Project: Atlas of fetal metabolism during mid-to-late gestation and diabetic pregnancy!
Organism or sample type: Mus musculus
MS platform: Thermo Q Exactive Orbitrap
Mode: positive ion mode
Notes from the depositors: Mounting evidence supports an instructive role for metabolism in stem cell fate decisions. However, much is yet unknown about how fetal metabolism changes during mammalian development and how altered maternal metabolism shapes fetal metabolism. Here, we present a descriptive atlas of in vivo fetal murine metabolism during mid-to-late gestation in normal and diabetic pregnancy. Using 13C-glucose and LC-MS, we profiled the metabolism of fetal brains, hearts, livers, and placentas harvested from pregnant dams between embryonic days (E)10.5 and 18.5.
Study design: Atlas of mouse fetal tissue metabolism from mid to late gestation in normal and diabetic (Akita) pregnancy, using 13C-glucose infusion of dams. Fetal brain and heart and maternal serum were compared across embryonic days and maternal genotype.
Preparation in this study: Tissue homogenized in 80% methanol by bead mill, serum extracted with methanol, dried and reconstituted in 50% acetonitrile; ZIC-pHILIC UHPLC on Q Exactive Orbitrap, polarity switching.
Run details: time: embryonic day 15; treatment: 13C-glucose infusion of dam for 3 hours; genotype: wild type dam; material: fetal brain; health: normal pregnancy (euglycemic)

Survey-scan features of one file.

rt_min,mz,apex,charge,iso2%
4.01,180.032,2.5e4,-,-
4.01,169.133,2.3e4,-,-
4.01,548.294,2.3e4,-,-
4.01,107.049,2.2e4,-,-
4.01,115.058,2.1e4,-,-
4.01,262.192,2.1e4,-,-
4.01,208.117,1.8e4,-,-
4.01,316.136,1.7e4,-,-
4.01,346.131,1.5e4,-,-
4.01,171.120,1.5e4,-,-
4.01,297.144,1.5e4,-,-
4.01,374.104,1.5e4,-,-
4.01,384.220,1.4e4,-,-
4.07,166.027,1.1e5,1,-
4.07,120.066,7.1e4,-,-
4.07,212.136,3.9e4,-,-
4.07,128.070,3.6e4,-,-
4.07,421.136,2.8e4,-,-
4.07,472.180,2.7e4,-,-
4.07,329.083,2.7e4,-,-
4.07,203.102,2.2e4,-,-
4.07,320.095,2.1e4,-,-
4.07,248.063,2.1e4,-,-
4.07,278.186,1.5e4,-,-
4.07,289.175,1.5e4,-,-
4.07,231.123,1.3e4,-,-
4.07,256.058,1.3e4,-,-
4.12,154.990,9.8e4,-,-
4.12,184.117,7.7e4,-,-
4.12,138.055,6.2e4,-,-
4.12,166.140,5.1e4,-,-
4.12,212.114,4.0e4,-,-
4.12,330.058,3.9e4,-,-
4.12,212.123,2.3e4,-,-
4.12,139.097,2.1e4,-,-
4.12,230.157,2.1e4,-,-
4.12,271.139,1.9e4,-,-
4.12,201.123,1.7e4,-,-
4.12,159.076,1.6e4,-,-
4.17,137.080,2.1e5,-,-
4.17,212.012,1.0e5,-,-
4.17,382.199,8.1e4,-,-
4.17,480.161,5.5e4,-,-
4.17,189.073,4.2e4,-,-
4.17,200.128,3.9e4,-,-
4.17,164.037,3.4e4,-,-
4.17,247.092,2.9e4,-,-
4.17,150.076,1.8e4,-,-
4.17,164.074,1.6e4,-,-
4.17,214.064,1.5e4,-,-
4.17,104.042,1.5e4,-,-
4.17,167.069,1.4e4,-,-
4.17,245.076,1.4e4,-,-
4.17,113.035,1.4e4,-,-
4.17,183.068,1.4e4,-,-
4.23,158.081,1.1e5,-,-
4.23,302.124,1.0e5,-,-
4.23,154.107,6.6e4,-,-
4.23,212.073,4.3e4,-,-
4.23,231.107,3.9e4,-,-
4.23,478.145,3.8e4,-,-
4.23,237.123,1.5e4,-,-
4.28,148.096,9.6e4,-,-
4.28,269.073,6.1e4,-,-
4.28,176.091,5.8e4,-,-
4.28,137.026,3.2e4,-,-
4.28,194.048,1.7e4,-,-
4.28,227.113,1.6e4,-,-
4.28,384.175,1.4e4,-,-
4.34,132.095,1.5e5,-,-
4.34,212.086,1.3e5,-,-
4.34,212.084,1.2e5,-,-
4.34,212.105,1.1e5,-,-
4.34,213.094,8.6e4,-,-
4.34,212.014,8.5e4,-,-
4.34,212.178,6.1e4,-,-
4.34,129.102,5.1e4,-,-
4.34,601.332,4.2e4,1,-
4.34,138.043,3.4e4,-,-
4.34,188.091,3.3e4,-,-
4.34,144.056,3.1e4,-,-
4.34,438.195,3.0e4,-,-
4.34,298.185,2.6e4,-,-
4.34,307.150,2.4e4,-,-
4.34,351.211,2.2e4,-,-
4.34,198.112,2.1e4,-,-
4.34,505.219,1.9e4,-,-
4.40,193.094,2.0e5,-,-
4.40,159.027,1.8e5,-,-
4.40,200.237,1.2e5,-,-
4.40,132.080,1.2e5,-,-
4.40,212.127,1.0e5,-,-
4.40,132.110,8.4e4,-,-
4.40,212.111,6.9e4,-,-
4.40,132.125,4.6e4,-,-
4.40,176.065,4.6e4,-,-
4.40,161.092,4.0e4,-,-
4.40,350.143,2.9e4,-,-
4.40,144.120,2.9e4,-,-
4.40,324.128,2.9e4,-,-
4.40,233.112,2.6e4,-,-
4.40,206.066,2.2e4,-,-
4.40,113.054,1.5e4,-,-
4.45,231.073,1.8e5,1,-
4.45,85.028,1.5e5,-,-
4.45,168.076,1.4e5,-,-
4.45,192.065,1.4e5,-,-
4.45,420.178,7.8e4,-,-
4.45,175.001,7.8e4,-,-
4.45,413.140,5.5e4,-,-
4.45,371.236,5.3e4,-,-
4.45,136.075,4.4e4,-,-
4.45,307.092,4.2e4,-,-
4.45,353.201,3.8e4,-,-
4.45,253.129,3.5e4,-,-
4.45,345.129,2.9e4,-,-
4.45,263.196,2.8e4,-,-
4.45,196.080,2.6e4,-,-
4.45,175.998,2.6e4,-,-
4.45,326.180,2.1e4,-,-
4.50,133.099,2.0e5,-,-
4.50,130.050,1.9e5,-,-
4.50,165.086,1.1e5,-,-
4.50,184.057,1.0e5,-,-
4.50,240.108,1.0e5,-,-
4.50,116.071,9.2e4,-,-
4.50,373.162,7.6e4,-,-
4.50,244.089,7.5e4,-,-
4.50,132.113,7.4e4,-,-
4.50,136.021,6.4e4,-,-
4.50,267.133,6.3e4,-,-
4.50,452.165,3.6e4,-,-
4.50,131.053,3.6e4,-,-
4.50,409.067,3.5e4,-,-
4.50,132.057,3.5e4,-,-
4.50,321.041,2.9e4,-,-
4.50,439.183,2.7e4,-,-
4.50,186.087,2.0e4,-,-
4.56,204.083,2.0e5,-,-
4.56,204.141,1.6e5,-,-
4.56,204.107,1.4e5,-,-
4.56,204.160,1.3e5,-,-
4.56,204.103,1.3e5,-,-
4.56,206.139,1.2e5,-,-
4.56,145.049,1.0e5,-,-
4.56,198.087,7.2e4,-,-
4.56,514.310,7.2e4,1,-
4.56,206.095,6.7e4,-,-
4.56,190.082,5.7e4,-,-
4.56,100.112,5.4e4,-,-
4.56,257.053,5.3e4,-,-
4.56,322.160,3.8e4,-,-
4.56,444.268,3.6e4,-,-
4.56,387.085,3.4e4,-,-
4.56,210.078,2.5e4,-,-
4.56,197.980,2.4e4,-,-
4.56,74.097,2.2e4,-,-
4.61,133.031,1.5e5,-,-
4.61,132.123,1.0e5,-,-
4.61,132.093,1.0e5,-,-
4.61,76.076,1.0e5,-,-
4.61,102.066,9.6e4,-,-
4.61,200.176,8.9e4,-,-
4.61,173.128,8.4e4,-,-
4.61,217.117,7.1e4,-,-
4.61,122.069,5.6e4,-,-
4.61,205.156,4.6e4,-,-
4.61,126.066,3.4e4,-,-
4.61,152.070,3.2e4,-,-
4.61,206.109,2.5e4,-,-
4.61,84.045,2.0e4,-,-
4.61,85.026,1.9e4,-,-
4.66,132.106,1.6e5,-,-
4.66,187.107,1.5e5,-,-
4.66,186.112,1.1e5,-,-
4.66,134.108,9.6e4,-,-
4.66,206.137,6.8e4,-,-
4.66,102.091,4.8e4,-,-
4.66,133.079,2.2e4,-,-
4.72,204.043,2.0e5,1,24
4.72,204.135,2.0e5,-,-
4.72,204.198,1.8e5,-,-
4.72,320.180,1.4e5,-,-
4.72,203.890,4.3e4,-,-
4.72,446.068,3.8e4,-,-
4.72,312.110,3.1e4,-,-
4.72,141.113,3.0e4,-,-
4.72,461.137,2.4e4,-,-
4.72,327.165,2.2e4,-,-
4.77,211.068,1.8e5,-,-
4.77,150.010,1.4e5,-,-
4.77,150.079,1.2e5,-,-
4.77,286.096,1.1e5,-,-
4.77,209.068,1.0e5,-,-
4.77,164.091,7.6e4,-,-
4.77,202.118,7.1e4,-,-
4.77,338.137,7.1e4,-,-
4.77,342.310,6.1e4,-,-
4.77,119.093,5.3e4,-,-
4.77,172.040,4.6e4,-,-
4.77,392.147,4.4e4,-,-
4.77,368.147,4.3e4,-,-
4.77,234.982,3.7e4,-,-
4.77,214.126,3.7e4,-,-
4.77,155.045,2.8e4,-,-
4.77,196.080,2.8e4,-,-
4.77,227.042,2.5e4,-,-
4.77,191.102,2.2e4,-,-
4.82,150.051,1.9e5,-,-
4.82,150.038,1.9e5,-,-
4.82,291.069,1.7e5,-,-
4.82,118.093,1.0e5,-,-
4.82,151.055,9.5e4,-,-
4.82,132.122,9.1e4,-,-
4.82,321.201,6.2e4,-,-
4.82,388.188,5.7e4,-,-
4.82,118.188,5.3e4,-,-
4.82,150.045,4.4e4,-,-
4.82,208.190,2.8e4,-,-
4.82,236.112,2.6e4,-,-
4.82,166.053,2.2e4,-,-
4.82,95.061,2.1e4,-,-
4.82,91.286,1.9e4,-,-
4.82,172.110,1.5e4,-,-
4.87,151.057,1.9e5,-,-
4.87,445.163,1.2e5,1,-
4.87,235.164,1.2e5,-,-
4.87,235.080,8.9e4,-,-
4.87,307.043,7.1e4,-,-
4.87,194.022,6.3e4,-,-
4.87,176.139,5.7e4,-,-
4.87,400.181,4.1e4,-,-
4.93,150.064,1.5e5,-,-
4.93,118.092,1.4e5,-,-
4.93,118.079,1.1e5,-,-
4.93,423.181,9.3e4,-,-
4.93,102.055,7.1e4,-,-
4.93,261.120,4.6e4,-,-
4.93,280.138,3.9e4,-,-
4.93,166.107,3.3e4,-,-
4.93,288.191,2.5e4,-,-
4.98,150.036,1.6e5,-,-
4.98,119.016,1.4e5,-,-
4.98,150.083,8.0e4,-,-
4.98,227.063,7.9e4,-,-
4.98,205.063,5.0e4,-,-
4.98,172.060,3.9e4,-,-
4.98,201.087,3.8e4,-,-
4.98,257.073,2.6e4,-,-
4.98,270.144,2.2e4,-,-
4.98,74.024,1.6e4,-,-
4.98,212.148,1.5e4,-,-
5.03,159.091,1.2e5,-,-
5.03,118.065,9.9e4,-,-
5.03,375.201,9.4e4,-,-
5.03,136.042,9.1e4,-,-
5.03,147.076,8.1e4,-,-
5.03,249.060,7.7e4,-,-
5.03,170.060,6.2e4,-,-
5.03,431.167,5.9e4,-,-
5.03,118.075,5.1e4,-,-
5.03,117.984,4.5e4,-,-
5.03,336.175,3.7e4,-,-
5.03,406.180,3.2e4,-,-
5.03,438.165,3.1e4,-,-
5.03,354.147,3.0e4,-,-
5.03,270.090,3.0e4,-,-
5.03,393.175,2.8e4,-,-
5.03,143.072,2.6e4,-,-
5.03,124.097,2.4e4,-,-
5.03,336.191,2.1e4,-,-
5.03,372.149,2.1e4,-,-
5.03,382.056,2.0e4,-,-
5.03,224.127,1.7e4,-,-
5.08,144.080,1.5e5,-,-
5.08,473.176,1.1e5,1,-
5.08,191.055,3.7e4,-,-
5.08,443.227,3.6e4,-,-
5.08,182.048,3.4e4,-,-
5.08,129.066,3.1e4,-,-
5.08,170.969,3.1e4,-,-
5.08,138.036,3.1e4,-,-
5.08,106.050,3.0e4,-,-
5.08,192.086,2.6e4,-,-
5.08,420.196,2.5e4,-,-
5.08,188.001,2.2e4,-,-
5.08,275.159,2.0e4,-,-
5.08,149.117,1.5e4,-,-
5.08,160.075,1.5e4,-,-
5.14,261.144,1.4e5,-,-
5.14,146.081,1.1e5,-,-
5.14,118.051,9.7e4,-,-
5.14,184.071,5.1e4,-,-
5.14,205.175,4.0e4,-,-
5.14,138.060,3.8e4,-,-
5.14,257.123,3.0e4,-,-
5.14,350.102,2.7e4,-,-
5.14,207.124,2.4e4,-,-
5.14,310.175,2.4e4,-,-
5.14,232.117,2.2e4,-,-
5.14,199.169,2.2e4,-,-
5.14,170.117,1.9e4,-,-
5.14,188.098,1.8e4,-,-
5.14,354.283,1.7e4,-,-
5.18,223.033,1.3e5,-,-
5.18,139.050,1.1e5,-,-
5.18,405.141,5.5e4,-,-
5.18,295.128,5.1e4,-,-
5.18,199.063,5.0e4,-,-
5.18,332.146,3.4e4,-,-
5.18,227.113,3.2e4,-,-
5.18,173.080,2.5e4,-,-
5.18,227.069,2.3e4,-,-
5.18,256.175,2.3e4,-,-
5.18,169.122,2.2e4,-,-
5.18,261.180,1.9e4,-,-
5.18,353.190,1.5e4,-,-
5.18,339.620,1.3e4,-,-
5.24,434.120,5.6e4,-,-
5.24,308.159,5.3e4,-,-
5.24,212.014,4.6e4,-,-
5.24,401.246,2.7e4,-,-
5.24,138.011,2.7e4,-,-
5.24,426.185,1.9e4,-,-
5.24,216.066,1.7e4,-,-
5.29,245.160,1.4e5,1,-
5.29,212.083,1.2e5,-,-
5.29,216.029,3.4e4,-,-
5.29,113.964,3.3e4,-,-
5.29,138.098,2.9e4,-,-
5.29,274.175,2.8e4,-,-
5.29,218.078,2.5e4,-,-
5.29,325.159,2.4e4,-,-
5.29,244.117,2.4e4,-,-
5.29,138.066,2.3e4,-,-
5.29,448.181,2.3e4,-,-
5.29,180.159,2.0e4,-,-
5.29,138.043,1.8e4,-,-
5.29,230.113,1.7e4,-,-
5.29,176.037,1.3e4,-,-
5.34,224.112,1.5e5,1,-
5.34,212.111,1.2e5,-,-
5.34,455.179,1.0e5,1,-
5.34,204.086,9.9e4,-,-
5.34,158.044,7.0e4,-,-
5.34,359.183,5.8e4,-,-
5.34,217.154,5.3e4,-,-
5.34,188.128,5.0e4,-,-
5.34,448.084,4.6e4,-,-
5.34,197.058,4.0e4,-,-
5.34,278.134,2.6e4,-,-
5.34,260.069,2.1e4,-,-
5.34,186.123,1.9e4,-,-
5.34,238.128,1.9e4,-,-
5.34,159.065,1.5e4,-,-
5.34,100.051,1.5e4,-,-
5.34,238.179,1.4e4,-,-
5.34,171.099,1.4e4,-,-
5.39,222.096,1.6e5,-,-
5.39,266.074,1.2e5,-,-
5.39,487.176,1.1e5,1,-
5.39,197.053,7.5e4,-,-
5.39,212.131,6.1e4,-,-
5.39,266.122,4.2e4,-,-
5.39,215.138,3.6e4,-,-
5.39,191.110,2.9e4,-,-
5.39,246.133,2.7e4,-,-
5.39,186.076,2.6e4,-,-
5.39,477.160,2.4e4,-,-
5.39,380.190,2.3e4,-,-
5.39,278.122,2.1e4,-,-
5.39,203.183,1.8e4,-,-
5.39,152.037,1.7e4,-,-
5.39,245.015,1.7e4,-,-
5.39,104.059,1.6e4,-,-
5.39,143.106,1.3e4,-,-
5.44,212.084,1.4e5,-,-
5.44,292.149,7.1e4,-,-
5.44,312.164,6.8e4,-,-
5.44,318.130,6.5e4,-,-
5.44,238.074,5.8e4,-,-
5.44,218.113,5.4e4,-,-
5.44,212.076,4.8e4,-,-
5.44,127.050,4.8e4,-,-
5.44,457.189,3.7e4,-,-
5.44,212.135,3.6e4,-,-
5.44,428.154,3.2e4,-,-
5.44,435.207,2.5e4,-,-
5.44,282.048,2.3e4,-,-
5.44,187.057,2.3e4,-,-
5.44,429.243,2.2e4,-,-
5.44,301.149,2.2e4,-,-
5.44,233.041,2.0e4,-,-
5.44,100.112,1.8e4,-,-
5.44,186.148,1.8e4,-,-
5.44,808.579,1.5e4,-,-
5.44,113.060,1.4e4,-,-
5.50,84.081,1.9e5,-,-
5.50,356.216,1.5e5,1,-
5.50,244.079,7.0e4,-,-
